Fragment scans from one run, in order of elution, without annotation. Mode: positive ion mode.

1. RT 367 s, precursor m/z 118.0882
DOMINANT, 50-100%: [118.0850]
MINOR, 5-20%: [118.0379 118.4204]

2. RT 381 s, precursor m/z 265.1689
DOMINANT, 50-100%: [265.1683]
MAJOR, 20-50%: [226.0262]
MINOR, 5-20%: [167.0909 203.0202 211.0526 247.0959 250.1400]

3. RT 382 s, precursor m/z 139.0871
DOMINANT, 50-100%: [139.0885]
MINOR, 5-20%: [120.0428]

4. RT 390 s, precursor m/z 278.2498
DOMINANT, 50-100%: [95.0821 107.0885 121.1058 139.1185 182.1537 219.1219 231.0180 261.2300]
MAJOR, 20-50%: [233.1308 243.1807]

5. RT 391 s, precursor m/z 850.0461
DOMINANT, 50-100%: [808.0026]
MAJOR, 20-50%: [675.9746]
MINOR, 5-20%: [175.9885 228.1534 230.9014 299.9238 318.1361 320.9245 389.1857 514.9685]

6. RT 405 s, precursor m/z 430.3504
DOMINANT, 50-100%: [341.3024 430.3518]
MAJOR, 20-50%: [164.0874 266.0850 342.3088 369.2939 412.3362 413.3481]
MINOR, 5-20%: [192.0247 415.2182]

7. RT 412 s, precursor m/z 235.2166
DOMINANT, 50-100%: [235.2175]
MINOR, 5-20%: [165.0874]
TRACE, 0-5%: [194.1550]

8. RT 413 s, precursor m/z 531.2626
DOMINANT, 50-100%: [531.2564]
MAJOR, 20-50%: [215.1362 431.2245 487.3063 488.2977]
MINOR, 5-20%: [143.1203 243.1312 275.2103 330.1400 375.1626]

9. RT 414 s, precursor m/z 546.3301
DOMINANT, 50-100%: [319.1103 375.1729 487.2966]
MAJOR, 20-50%: [263.0452 431.2307]
MINOR, 5-20%: [320.1096 375.1220 376.1743 432.2477 488.2963]

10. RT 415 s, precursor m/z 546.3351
DOMINANT, 50-100%: [487.2967]
MAJOR, 20-50%: [375.1745]
MINOR, 5-20%: [129.0980 263.0478 291.0824 319.0793 319.1186 376.1794 431.2361 488.2979]

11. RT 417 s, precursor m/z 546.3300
DOMINANT, 50-100%: [104.0557 375.1703 487.2944]
MAJOR, 20-50%: [291.0689 319.1106 376.1871 404.1707 431.2258 488.3017]
MINOR, 5-20%: [187.0756]

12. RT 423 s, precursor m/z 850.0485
DOMINANT, 50-100%: [808.0067]
MAJOR, 20-50%: [808.9988 850.0414]
MINOR, 5-20%: [129.1051 161.0311 173.1296 247.0960 254.9704 451.9488 675.9944]

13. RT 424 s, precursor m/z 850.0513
DOMINANT, 50-100%: [807.9975]
MINOR, 5-20%: [319.9436 340.8843 471.9422 543.9531 563.9707 675.9520 807.9062 808.9720 809.0449]

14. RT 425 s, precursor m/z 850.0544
DOMINANT, 50-100%: [807.9991]
MAJOR, 20-50%: [850.0458]
MINOR, 5-20%: [355.9511 391.9346 543.9602 675.9871 676.0061 807.8817 807.9443 809.0197]

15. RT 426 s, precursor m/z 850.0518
DOMINANT, 50-100%: [808.0045]
MAJOR, 20-50%: [675.9752]
MINOR, 5-20%: [196.8725 315.9399 319.9179 330.1752 341.1587 421.9875 471.9390 809.0051]

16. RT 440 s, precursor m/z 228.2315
DOMINANT, 50-100%: [228.2287]
MINOR, 5-20%: [86.0544 181.0898 181.1262 209.1956 211.0724]
TRACE, 0-5%: [211.1087]

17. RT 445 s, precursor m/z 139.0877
DOMINANT, 50-100%: [139.0862]
MAJOR, 20-50%: [98.9713]

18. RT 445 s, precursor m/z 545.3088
DOMINANT, 50-100%: [267.1209 323.1869]
MAJOR, 20-50%: [324.1846 415.1805 416.1763 433.1911 471.2427 472.2092 528.3047 531.2775]

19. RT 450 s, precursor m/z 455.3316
DOMINANT, 50-100%: [177.0438 313.2768 357.9408 416.3152 435.2888]
MAJOR, 20-50%: [449.1960]

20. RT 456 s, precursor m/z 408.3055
DOMINANT, 50-100%: [236.1655 250.1723 266.1779 406.2874]
MAJOR, 20-50%: [206.1500 211.1445 221.1781 251.1701 362.2408 362.2870]

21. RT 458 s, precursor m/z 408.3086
DOMINANT, 50-100%: [236.1580 250.1759]
MAJOR, 20-50%: [81.0200 221.1751 237.1630]
MINOR, 5-20%: [178.2321 220.1628 266.1672 406.2400 406.2800]

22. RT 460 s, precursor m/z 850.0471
DOMINANT, 50-100%: [808.0029]
MAJOR, 20-50%: [246.9167 850.0560]
MINOR, 5-20%: [189.1035 294.1477 318.1253 338.9144 441.9919 451.9285 809.0073]

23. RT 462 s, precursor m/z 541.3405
DOMINANT, 50-100%: [369.3345]
MAJOR, 20-50%: [373.0856]
MINOR, 5-20%: [109.0751 109.1021 220.8712 271.2794 328.7345 370.3449 374.1059 524.3834]

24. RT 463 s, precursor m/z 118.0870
DOMINANT, 50-100%: [118.0863]
MINOR, 5-20%: [117.9659 118.0563]

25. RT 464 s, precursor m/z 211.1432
DOMINANT, 50-100%: [211.1407]
MINOR, 5-20%: [86.0835 86.0962 170.1021 183.1516]
TRACE, 0-5%: [93.0758]

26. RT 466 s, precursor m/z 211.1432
DOMINANT, 50-100%: [211.1471]
MAJOR, 20-50%: [183.1507]
MINOR, 5-20%: [86.0965 155.1592]

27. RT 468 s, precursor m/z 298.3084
DOMINANT, 50-100%: [298.3055]
MAJOR, 20-50%: [239.0914 257.2441]
MINOR, 5-20%: [114.0514 139.1151 166.0456 181.0953 239.2282 253.1765 279.2407]

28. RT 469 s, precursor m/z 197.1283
DOMINANT, 50-100%: [197.1263]
MINOR, 5-20%: [170.1349]

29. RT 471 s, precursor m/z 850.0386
DOMINANT, 50-100%: [807.9876 850.0491]
MAJOR, 20-50%: [809.0002]
MINOR, 5-20%: [440.0042 489.4765 564.9460 583.9715 655.9527 675.9792 807.9009]

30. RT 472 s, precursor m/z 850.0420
DOMINANT, 50-100%: [808.0011 850.0544]
MAJOR, 20-50%: [245.9384 544.9685 563.9754 676.0053 807.8857 807.9440 808.9938]
MINOR, 5-20%: [226.9280]

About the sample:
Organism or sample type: Staphylococcus warneri
Acquired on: maXis
Study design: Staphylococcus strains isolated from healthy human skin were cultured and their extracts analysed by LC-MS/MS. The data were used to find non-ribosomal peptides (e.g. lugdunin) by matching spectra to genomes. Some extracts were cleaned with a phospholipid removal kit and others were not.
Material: bacterial culture supernatant extract
Extract: methanol
Medium: Tryptic Soy Broth
Setting: healthy human skin isolate
Project: Staphylococcus healthy skin isolates
